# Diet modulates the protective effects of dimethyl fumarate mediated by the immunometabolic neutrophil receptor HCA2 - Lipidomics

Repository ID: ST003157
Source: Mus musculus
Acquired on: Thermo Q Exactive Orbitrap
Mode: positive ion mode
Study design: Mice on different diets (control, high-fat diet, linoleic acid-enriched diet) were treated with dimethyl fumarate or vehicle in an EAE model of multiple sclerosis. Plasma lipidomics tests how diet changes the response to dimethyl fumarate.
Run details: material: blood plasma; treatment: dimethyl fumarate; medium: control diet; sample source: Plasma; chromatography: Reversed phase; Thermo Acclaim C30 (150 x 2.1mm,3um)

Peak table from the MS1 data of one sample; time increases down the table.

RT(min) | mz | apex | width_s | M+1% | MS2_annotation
19.13 | 989.6959 | 1.4e7 | 14 | 66 |
19.22 | 842.7217 | 1.2e7 | 17 | 59 | TG 50:5, C53H92O6 [M+NH4]+
19.26 | 923.7081 | 5.5e7 | 22 | 65 |
19.30 | 918.7530 | 1.6e8 | 22 | 65 |
19.35 | 894.7537 | 6.2e8 | 13 | 62 |
19.35 | 899.7081 | 1.2e8 | 13 | 67 |
19.35 | 1020.7991 | 4.0e7 | 13 | 73 | C67H106NO6+
19.35 | 597.4865 | 2.1e7 | 13 | 40 |
19.35 | 599.5023 | 1.5e7 | 13 | 38 |
19.35 | 877.7270 | 1.5e7 | 13 | 60 |
19.35 | 1776.4253 | 1.1e7 | 10 | 124 |
19.39 | 944.7690 | 7.0e8 | 13 | 67 | TG 58:10, C61H98O6 [M+NH4]+
19.39 | 949.7231 | 1.5e8 | 16 | 66 |
19.39 | 1826.4412 | 1.4e7 | 13 | 133 |
19.48 | 994.7836 | 2.3e8 | 14 | 71 | C65H104NO6+
19.48 | 868.7375 | 6.0e7 | 27 | 60 |
19.53 | 999.7382 | 5.1e7 | 14 | 70 | C65H100O6 [M+Na]+
19.53 | 873.6925 | 1.6e7 | 16 | 62 |
19.65 | 925.7234 | 1.2e8 | 15 | 65 |
19.65 | 1001.7505 | 1.6e7 | 21 | 64 | C65H102NaO6+
19.65 | 818.7216 | 1.6e7 | 12 | 60 |
19.65 | 1829.4602 | 1.2e7 | 18 | - |
19.65 | 932.7679 | 1.0e7 | 15 | 73 | TG 57:9, C60H98O6 [M+NH4]+
19.75 | 970.7844 | 5.8e8 | 13 | 70 |
19.75 | 844.7378 | 1.0e8 | 16 | 58 | TG 50:4, C53H94O6 [M+NH4]+
19.75 | 975.7388 | 1.0e8 | 13 | 71 |
19.75 | 849.6930 | 2.1e7 | 15 | 62 |
19.78 | 573.4866 | 1.4e7 | 27 | 40 |
19.87 | 901.7236 | 2.2e8 | 13 | 65 |
19.87 | 599.5024 | 1.2e8 | 13 | 46 |
19.87 | 1780.4569 | 4.9e7 | 13 | 120 |
19.87 | 1775.5025 | 3.5e7 | 13 | 116 |
19.87 | 917.6966 | 1.1e7 | 11 | 61 |
19.92 | 896.7698 | 1.9e9 | 13 | 63 | TG 54:6, C57H98O6 [M+NH4]+
19.92 | 879.7432 | 4.3e7 | 11 | 63 |
19.92 | 1022.8155 | 3.9e7 | 13 | 75 | C67H108NO6+
19.92 | 1754.4422 | 1.4e7 | 16 | 146 |
19.92 | 1749.4872 | 1.3e7 | 13 | 117 |
19.96 | 946.7843 | 1.1e9 | 14 | 69 |
19.96 | 870.7542 | 6.2e8 | 14 | 61 | TG 52:5, C55H96O6 [M+NH4]+
19.96 | 996.7997 | 8.2e7 | 14 | 70 | TG 62:12, C65H102O6 [M+NH4]+
19.96 | 597.4868 | 2.6e7 | 14 | 38 |
19.96 | 1804.4570 | 2.3e7 | 14 | 125 |
19.96 | 853.7276 | 2.0e7 | 14 | 52 |
19.96 | 1799.5041 | 1.9e7 | 11 | 124 |
19.96 | 1830.4721 | 1.8e7 | 14 | 114 |
19.96 | 1825.5174 | 1.5e7 | 14 | 98 |
20.00 | 920.7691 | 9.7e8 | 14 | 68 |
20.00 | 925.7240 | 9.6e7 | 14 | 62 |
20.00 | 951.7389 | 9.4e7 | 16 | 70 |
20.00 | 875.7090 | 6.1e7 | 16 | 62 | C55H96O6 [M+Na]+
20.00 | 647.5024 | 1.2e7 | 11 | 44 | C41H68NaO4+
20.09 | 858.7542 | 4.0e7 | 14 | 60 | TG 51:4, C54H96O6 [M+NH4]+
20.09 | 884.7699 | 2.7e7 | 22 | 64 |
20.14 | 977.7551 | 2.0e7 | 17 | 75 |
20.19 | 922.7849 | 1.1e9 | 14 | 65 |
20.19 | 972.7999 | 1.7e8 | 19 | 69 | C63H106NO6+
20.19 | 927.7391 | 1.4e8 | 11 | 65 |
20.19 | 998.8154 | 8.0e7 | 14 | 73 | TG 62:11, C65H104O6 [M+NH4]+
20.19 | 1806.4695 | 2.4e7 | 25 | 122 |
20.19 | 623.5025 | 1.7e7 | 14 | 42 |
20.19 | 1801.5199 | 1.7e7 | 11 | 138 |
20.19 | 1832.4845 | 1.6e7 | 25 | 112 |
20.19 | 905.7590 | 1.5e7 | 11 | - |
20.19 | 934.7838 | 1.5e7 | 17 | 64 |
20.19 | 1828.5392 | 1.3e7 | 11 | - |
20.19 | 908.7686 | 1.2e7 | 28 | 69 | C58H102NO6+
20.19 | 625.5183 | 1.1e7 | 22 | 43 | C41H69O4+
20.19 | 926.7974 | 1.1e7 | 11 | - |
20.28 | 846.7547 | 5.8e8 | 13 | 60 | TG 50:3, C53H96O6 [M+NH4]+
20.28 | 851.7094 | 8.6e7 | 11 | 53 |
20.28 | 820.7385 | 7.2e7 | 14 | 57 | TG 48:2, C51H94O6 [M+NH4]+
20.28 | 573.4872 | 4.3e7 | 19 | 41 |
20.28 | 549.4874 | 2.6e7 | 13 | 42 | C35H65O4+
20.28 | 1757.4618 | 2.0e7 | 8 | - |
20.28 | 1751.5048 | 1.2e7 | 11 | 115 |
20.28 | 547.4716 | 1.2e7 | 11 | 46 | C35H64O5 [M+H-H2O]+
20.28 | 825.6943 | 1.1e7 | 14 | 55 |
20.33 | 1706.4438 | 1.7e7 | 13 | 104 |
20.33 | 1024.8313 | 1.7e7 | 13 | 70 | C67H110NO6+
20.33 | 1701.4896 | 1.1e7 | 13 | 133 |
20.37 | 872.7709 | 3.2e9 | 13 | 60 |
20.37 | 898.7854 | 2.8e9 | 13 | 63 |
20.37 | 575.5030 | 2.2e8 | 10 | 36 |
20.37 | 877.7250 | 1.8e8 | 19 | 58 |
20.37 | 599.5029 | 1.8e8 | 13 | 44 |
20.37 | 903.7400 | 1.7e8 | 22 | 63 |
20.37 | 601.5185 | 1.6e8 | 13 | 42 |
20.37 | 974.8145 | 9.4e7 | 27 | 68 | C63H108NO6+
20.37 | 1753.5207 | 9.0e7 | 10 | 125 |
20.37 | 855.7443 | 7.2e7 | 13 | 65 |
20.37 | 1727.5056 | 7.2e7 | 10 | 116 |
20.37 | 1758.4744 | 6.3e7 | 13 | 128 |
20.37 | 1732.4592 | 4.8e7 | 13 | 126 |
20.37 | 881.7591 | 4.8e7 | 13 | 60 |
20.37 | 1779.5335 | 4.2e7 | 13 | 102 |
20.37 | 1784.4879 | 3.9e7 | 19 | 104 |
20.42 | 948.8006 | 5.8e8 | 16 | 69 |
20.42 | 1803.5369 | 2.4e7 | 13 | 106 |
20.42 | 1809.4939 | 2.3e7 | 16 | 79 |
20.42 | 1777.5201 | 2.0e7 | 19 | 108 |
20.42 | 910.7843 | 1.8e7 | 19 | 63 | C58H104NO6+
20.42 | 1829.5517 | 1.1e7 | 16 | 124 |
20.46 | 953.7554 | 3.6e7 | 22 | 65 |
20.46 | 1783.4733 | 1.7e7 | 22 | - |
20.46 | 649.5183 | 1.3e7 | 11 | 50 |
20.50 | 1000.8316 | 3.0e7 | 16 | 73 | C65H110NO6+
20.50 | 936.7998 | 1.1e7 | 25 | 68 | C60H106NO6+
20.55 | 860.7707 | 9.8e7 | 11 | 59 | TG 51:3, C54H98O6 [M+NH4]+
20.55 | 1077.9293 | 1.4e7 | 17 | 56 |
20.60 | 924.8002 | 8.5e8 | 17 | 64 | TG 56:6, C59H102O6 [M+NH4]+
20.60 | 929.7548 | 1.1e8 | 14 | 65 | C59H102NaO6+
20.60 | 886.7861 | 6.9e7 | 14 | 60 | TG 53:4, C56H100O6 [M+NH4]+
20.60 | 1811.5080 | 2.4e7 | 17 | 66 |
20.60 | 955.7696 | 2.1e7 | 17 | 60 |
20.60 | 625.5188 | 1.9e7 | 14 | 50 |
20.60 | 1806.5540 | 1.8e7 | 19 | 66 |
20.65 | 570.5469 | 2.8e8 | 11 | 38 |
20.65 | 834.7534 | 1.5e8 | 11 | 57 |
20.65 | 912.7995 | 1.7e7 | 24 | 64 | TG 55:5, C58H102O6 [M+NH4]+
20.65 | 1741.5183 | 1.5e7 | 11 | 131 |
20.70 | 829.7987 | 1.5e9 | 11 | 56 |
20.70 | 950.8137 | 2.9e8 | 27 | 66 |
20.70 | 828.7929 | 9.2e7 | 11 | - |
20.70 | 523.4718 | 7.9e7 | 11 | 34 | C33H64O5 [M+H-H2O]+
20.70 | 976.8313 | 7.7e7 | 22 | 68 | C63H110NO6+
20.70 | 822.7550 | 6.4e7 | 14 | 56 | TG 48:1, C51H96O6 [M+NH4]+
20.70 | 549.4874 | 3.2e7 | 11 | 30 | C35H65O4+
20.70 | 1712.5677 | 3.2e7 | 8 | 134 |
20.70 | 1717.5172 | 2.8e7 | 11 | 105 |
20.70 | 1691.5037 | 2.6e7 | 14 | 123 |
20.74 | 900.8008 | 1.6e9 | 16 | 64 |
20.74 | 601.5187 | 2.8e8 | 13 | 44 |
20.74 | 577.5189 | 1.7e8 | 13 | 38 |
20.74 | 1731.5375 | 1.6e8 | 10 | 121 |
20.74 | 1705.5223 | 5.9e7 | 13 | 130 |
20.74 | 1686.5525 | 4.6e7 | 11 | 118 |
20.74 | 1782.5558 | 1.5e7 | 14 | - |
20.78 | 874.7865 | 4.0e9 | 13 | 61 |
20.78 | 848.7706 | 7.7e8 | 16 | 59 | TG 50:2, C53H98O6 [M+NH4]+
20.78 | 575.5031 | 2.3e8 | 13 | 43 | C37H67O4+
20.78 | 879.7406 | 1.8e8 | 16 | 58 | C55H100O6 [M+Na]+
20.78 | 1757.5520 | 9.2e7 | 13 | 130 |
20.78 | 1736.4892 | 6.8e7 | 10 | 126 |
20.78 | 1762.5051 | 4.4e7 | 16 | 125 |
20.78 | 551.5030 | 4.2e7 | 13 | 40 |
20.78 | 1710.4745 | 3.2e7 | 10 | 103 |
20.78 | 1783.5662 | 3.1e7 | 13 | 98 |
20.78 | 857.7592 | 2.8e7 | 13 | 66 |
20.78 | 1788.5194 | 1.8e7 | 16 | 119 |
20.82 | 853.7252 | 4.0e7 | 19 | 65 |
20.82 | 599.5029 | 1.5e7 | 13 | - |
20.82 | 884.7791 | 1.2e7 | 16 | - |
20.87 | 926.8163 | 4.6e8 | 19 | 64 | TG 56:5, C59H104O6 [M+NH4]+
20.87 | 905.7554 | 1.1e8 | 19 | 58 |
20.87 | 688.6029 | 8.9e7 | 11 | 54 | CE 20:5, C47H74O2 [M+NH4]+
20.87 | 1361.1780 | 1.4e7 | 9 | - |
20.91 | 862.7867 | 8.7e7 | 14 | 59 | TG 51:2, C54H100O6 [M+NH4]+
20.91 | 931.7713 | 5.8e7 | 16 | 57 |
20.91 | 836.7711 | 2.3e7 | 11 | 55 |
20.91 | 867.7413 | 1.3e7 | 11 | - |
20.97 | 952.8318 | 2.0e8 | 14 | 64 | TG 58:6, C61H106O6 [M+NH4]+
20.97 | 888.8015 | 1.2e8 | 14 | 63 |
20.97 | 978.8466 | 4.3e7 | 17 | 73 | TG 60:7, C63H108O6 [M+NH4]+
20.97 | 914.8166 | 3.3e7 | 14 | 65 | TG 55:4, C58H104O6 [M+NH4]+
20.97 | 957.7877 | 2.6e7 | 11 | 67 |
20.97 | 893.7574 | 1.8e7 | 11 | 62 |
21.01 | 714.6188 | 1.4e9 | 12 | 53 | CE 22:6, C49H76O2 [M+NH4]+
21.01 | 1411.2036 | 2.9e8 | 8 | 111 |
21.01 | 697.5921 | 3.7e7 | 8 | 51 |
21.01 | 1604.3571 | 1.3e7 | 14 | 84 |
21.06 | 876.8024 | 2.8e9 | 14 | 63 |
21.06 | 577.5189 | 3.5e8 | 14 | 43 |
21.06 | 603.5346 | 2.4e8 | 14 | 44 | C39H72O5 [M+H-H2O]+
21.06 | 1573.3863 | 5.2e7 | 11 | 109 |
21.06 | 1578.3412 | 2.8e7 | 11 | 115 |
21.06 | 1547.3698 | 1.5e7 | 8 | - |
21.06 | 1549.3799 | 1.1e7 | 11 | - |
21.10 | 902.8168 | 1.4e9 | 14 | 64 | TG 54:3, C57H104O6 [M+NH4]+
21.10 | 850.7866 | 6.4e8 | 11 | 61 |
21.10 | 928.8315 | 3.1e8 | 14 | 63 |
21.10 | 881.7563 | 1.8e8 | 14 | 63 | C55H102O6 [M+Na]+
21.10 | 907.7715 | 1.1e8 | 16 | 61 | C57H104O6 [M+Na]+
21.10 | 824.7703 | 9.9e7 | 11 | 51 |
21.10 | 551.5033 | 5.5e7 | 11 | 43 | C35H67O4+
21.10 | 1735.5692 | 4.9e7 | 8 | 129 |
21.10 | 855.7417 | 4.5e7 | 11 | 60 |
21.10 | 1740.5228 | 3.8e7 | 8 | 113 |
21.10 | 1766.5381 | 3.1e7 | 8 | 101 |
21.10 | 1761.5848 | 2.9e7 | 8 | - |
21.10 | 1361.1882 | 2.8e7 | 8 | - |
21.10 | 933.7855 | 2.6e7 | 16 | 68 |
21.10 | 1714.5084 | 1.7e7 | 14 | - |
21.10 | 629.5503 | 1.5e7 | 11 | 59 |
21.10 | 1787.5999 | 1.2e7 | 8 | - |
21.15 | 664.6030 | 8.8e7 | 8 | 50 |
21.15 | 954.8469 | 5.4e7 | 11 | 69 |
21.15 | 728.6342 | 3.3e7 | 8 | 53 |
21.19 | 1337.1891 | 9.5e7 | 8 | 105 |
21.19 | 1387.2002 | 1.2e7 | 14 | 111 |
21.24 | 690.6190 | 2.2e9 | 14 | 52 | CE 20:4, C47H76O2 [M+NH4]+
21.24 | 1363.2056 | 1.9e9 | 11 | 105 |
21.24 | 369.3514 | 1.7e9 | 14 | 30 | C27H45+
21.24 | 673.5922 | 7.7e7 | 11 | 55 |
21.24 | 2035.7860 | 6.7e7 | 8 | 152 |
21.24 | 1041.9362 | 3.9e7 | 11 | 86 |
21.24 | 890.8173 | 3.6e7 | 14 | 62 | TG 53:2, C56H104O6 [M+NH4]+
21.29 | 695.5730 | 3.5e8 | 17 | 51 |
21.29 | 1368.1563 | 8.0e7 | 17 | 106 |
21.29 | 916.8318 | 1.9e7 | 17 | 65 | TG 55:3, C58H106O6 [M+NH4]+
21.29 | 864.8008 | 1.6e7 | 14 | 53 | TG 51:1, C54H102O6 [M+NH4]+
21.29 | 2040.7340 | 1.2e7 | 11 | 149 |
21.33 | 1389.2157 | 2.0e7 | 17 | 105 |
21.33 | 834.7912 | 1.0e7 | 11 | - |
21.33 | 742.6488 | 1.0e7 | 11 | - | CE 24:6, C51H80O2 [M+NH4]+
21.38 | 904.8329 | 3.9e8 | 11 | 63 |
21.38 | 930.8482 | 2.0e8 | 14 | 65 |
21.38 | 704.6338 | 1.4e8 | 9 | 53 |
21.38 | 383.3668 | 1.0e8 | 11 | 30 |
21.38 | 709.5890 | 5.9e7 | 9 | 54 |
21.38 | 909.7878 | 5.2e7 | 11 | 60 |
21.38 | 883.7725 | 3.8e7 | 9 | - |
21.38 | 605.5504 | 3.6e7 | 9 | 43 | C39H73O4+
21.38 | 935.8034 | 2.8e7 | 9 | 58 |
21.38 | 886.8225 | 2.2e7 | 11 | 60 |
21.38 | 717.6371 | 2.2e7 | 14 | - |
21.38 | 721.5886 | 1.5e7 | 8 | 50 |
21.38 | 631.5660 | 1.1e7 | 11 | 48 |
21.43 | 878.8176 | 2.9e8 | 9 | 61 | TG 52:1, C55H104O6 [M+NH4]+
21.43 | 852.8017 | 6.4e7 | 11 | 62 |
21.43 | 956.8639 | 4.5e7 | 14 | 69 |
21.43 | 675.6033 | 1.8e7 | 20 | 49 |
21.43 | 579.5348 | 1.7e7 | 11 | 42 |
21.43 | 872.7706 | 1.7e7 | 11 | - |
21.43 | 898.7861 | 1.6e7 | 14 | 60 | C57H104NO6+
21.43 | 982.8783 | 1.4e7 | 11 | 70 |
21.43 | 875.7893 | 1.4e7 | 14 | - |
21.43 | 900.8006 | 1.3e7 | 11 | 54 |
21.47 | 1289.1896 | 2.9e8 | 11 | 97 |
21.47 | 1937.7717 | 5.7e7 | 8 | 152 |
21.47 | 1339.2019 | 2.6e7 | 11 | 101 |
21.47 | 1353.2163 | 1.6e7 | 11 | 126 |
21.47 | 1294.1462 | 1.2e7 | 11 | 94 |
21.47 | 1911.7545 | 1.1e7 | 11 | 154 |
21.52 | 1315.2054 | 1.6e9 | 11 | 99 | C90H156NO4+
21.52 | 369.3514 | 1.5e9 | 11 | - |
21.52 | 666.6188 | 1.5e9 | 11 | 51 |
21.52 | 1963.7872 | 1.5e8 | 11 | 155 |
21.52 | 1017.9364 | 1.1e8 | 11 | 77 |
21.52 | 371.3575 | 6.3e7 | 14 | 9 |
21.52 | 718.6488 | 3.3e7 | 17 | 52 |
21.52 | 1298.1789 | 3.1e7 | 11 | 87 |
21.52 | 1368.2380 | 2.8e7 | 14 | 60 |
21.52 | 649.5921 | 2.0e7 | 11 | 54 |
21.52 | 287.2729 | 1.1e7 | 11 | 26 | C21H35+
21.57 | 671.5730 | 1.8e8 | 17 | 49 |
21.57 | 1341.2163 | 8.5e7 | 11 | 99 |
21.57 | 1320.1565 | 7.6e7 | 17 | 105 |
21.57 | 693.6370 | 4.4e7 | 11 | 26 |
21.57 | 1968.7337 | 2.3e7 | 14 | 146 |
21.61 | 1329.2188 | 1.4e8 | 11 | 101 |
21.61 | 697.5888 | 2.0e7 | 14 | 54 |
21.61 | 1977.8020 | 1.5e7 | 8 | 156 |
21.61 | 591.5712 | 1.1e7 | 19 | 46 |
21.61 | 918.8476 | 1.0e7 | 14 | 60 | TG 55:2, C58H108O6 [M+NH4]+
21.66 | 383.3667 | 7.2e7 | 11 | 31 | C28H47+
21.66 | 680.6337 | 7.0e7 | 11 | 53 |
21.66 | 1303.2058 | 4.4e7 | 11 | 97 |
21.66 | 862.8224 | 3.6e7 | 11 | 60 | C55H108NO5+
21.66 | 685.5890 | 2.7e7 | 11 | 52 |
21.66 | 888.8381 | 2.5e7 | 14 | 59 |
21.66 | 1334.1728 | 2.2e7 | 11 | - |
21.66 | 565.5553 | 1.8e7 | 14 | 44 |
21.66 | 589.5552 | 1.8e7 | 11 | 48 |
21.66 | 867.7780 | 1.3e7 | 14 | 58 | C55H104NaO5+
21.66 | 1355.2331 | 1.0e7 | 11 | 103 |
21.70 | 932.8643 | 5.9e7 | 14 | 66 | TG 56:2, C59H110O6 [M+NH4]+
21.70 | 906.8486 | 5.8e7 | 11 | 63 |
21.70 | 958.8797 | 5.5e7 | 14 | 66 | TG 58:3, C61H112O6 [M+NH4]+
21.70 | 1344.2353 | 4.4e7 | 14 | 60 |
21.70 | 880.8331 | 2.5e7 | 11 | 57 | TG 52:0, C55H106O6 [M+NH4]+
21.70 | 914.8538 | 2.0e7 | 11 | 67 |
21.70 | 1357.2465 | 1.6e7 | 11 | 90 |
21.70 | 1348.1866 | 1.2e7 | 8 | - |
21.70 | 1277.1892 | 1.1e7 | 11 | - |
21.75 | 397.3825 | 3.4e7 | 11 | 31 |
21.75 | 984.8953 | 2.0e7 | 17 | 69 | TG 60:4, C63H114O6 [M+NH4]+
21.85 | 1319.2365 | 8.1e8 | 11 | 99 |
21.85 | 1326.2782 | 7.3e8 | 8 | 96 |
21.85 | 1976.8848 | 1.4e8 | 8 | 150 |
21.85 | 1969.8327 | 1.1e8 | 8 | 147 |
21.85 | 1332.2362 | 5.5e7 | 11 | - |
21.85 | 1302.2078 | 3.7e7 | 8 | - |
21.85 | 1309.2483 | 3.2e7 | 17 | 99 |
21.85 | 1981.8220 | 3.0e7 | 11 | 129 |
21.85 | 1974.7798 | 1.8e7 | 14 | 135 |
21.89 | 369.3512 | 9.4e8 | 14 | 31 | C27H45+
21.89 | 668.6339 | 3.3e8 | 11 | 50 |
21.89 | 1019.9520 | 9.4e7 | 11 | 79 |
21.89 | 1324.1891 | 5.6e7 | 11 | 99 |
21.89 | 1950.8748 | 5.5e7 | 8 | 149 |
21.89 | 673.5894 | 5.4e7 | 14 | 51 |
21.89 | 916.8688 | 2.1e7 | 14 | 66 |
21.89 | 864.8371 | 1.2e7 | 11 | 67 |
21.94 | 1293.2211 | 3.8e8 | 11 | 98 |
21.94 | 1300.2630 | 1.4e8 | 11 | 94 |
21.94 | 1943.8183 | 8.0e7 | 11 | 138 |
21.94 | 1917.8032 | 7.5e7 | 17 | 150 |
21.94 | 1298.1750 | 4.3e7 | 14 | 97 |
21.94 | 642.6182 | 4.2e7 | 14 | 48 |
21.94 | 1276.1936 | 2.9e7 | 11 | 87 |
21.94 | 890.8535 | 2.9e7 | 11 | 63 |
21.94 | 1948.7675 | 1.9e7 | 11 | 144 |
21.94 | 593.5864 | 1.7e7 | 11 | 44 |
21.94 | 1306.2216 | 1.4e7 | 14 | - |
21.94 | 1955.8090 | 1.3e7 | 11 | 139 |
21.94 | 617.5865 | 1.1e7 | 11 | 51 |
21.98 | 1267.2056 | 1.4e8 | 20 | 94 |
21.98 | 1891.7880 | 4.5e7 | 11 | 141 |
21.98 | 1307.2336 | 4.0e7 | 14 | 91 |
21.98 | 1333.2444 | 2.9e7 | 20 | 84 |
21.98 | 1250.1781 | 2.6e7 | 11 | 97 |
21.98 | 1272.1603 | 2.6e7 | 11 | 99 |
21.98 | 383.3667 | 2.4e7 | 14 | 29 | C28H47+
21.98 | 1922.7521 | 2.3e7 | 11 | 149 |
21.98 | 1896.7395 | 1.7e7 | 11 | 146 |
21.98 | 934.8798 | 1.5e7 | 11 | 63 |
21.98 | 682.6495 | 1.2e7 | 8 | 42 | C46H84NO2+
21.98 | 908.8643 | 1.2e7 | 14 | 57 | TG 54:0, C57H110O6 [M+NH4]+
22.03 | 960.8958 | 2.6e7 | 14 | 69 | TG 58:2, C61H114O6 [M+NH4]+
22.03 | 986.9111 | 2.2e7 | 14 | 68 | TG 60:3, C63H116O6 [M+NH4]+
22.03 | 1281.2212 | 1.9e7 | 11 | 97 |
22.13 | 619.6034 | 1.5e7 | 14 | 45 |
22.18 | 892.8716 | 1.6e7 | 11 | 64 |
22.18 | 918.8870 | 1.5e7 | 17 | 67 |
22.18 | 944.9021 | 1.1e7 | 14 | 70 |
22.32 | 1323.2706 | 2.6e7 | 11 | 97 |
22.32 | 1328.2245 | 2.0e7 | 11 | 99 |
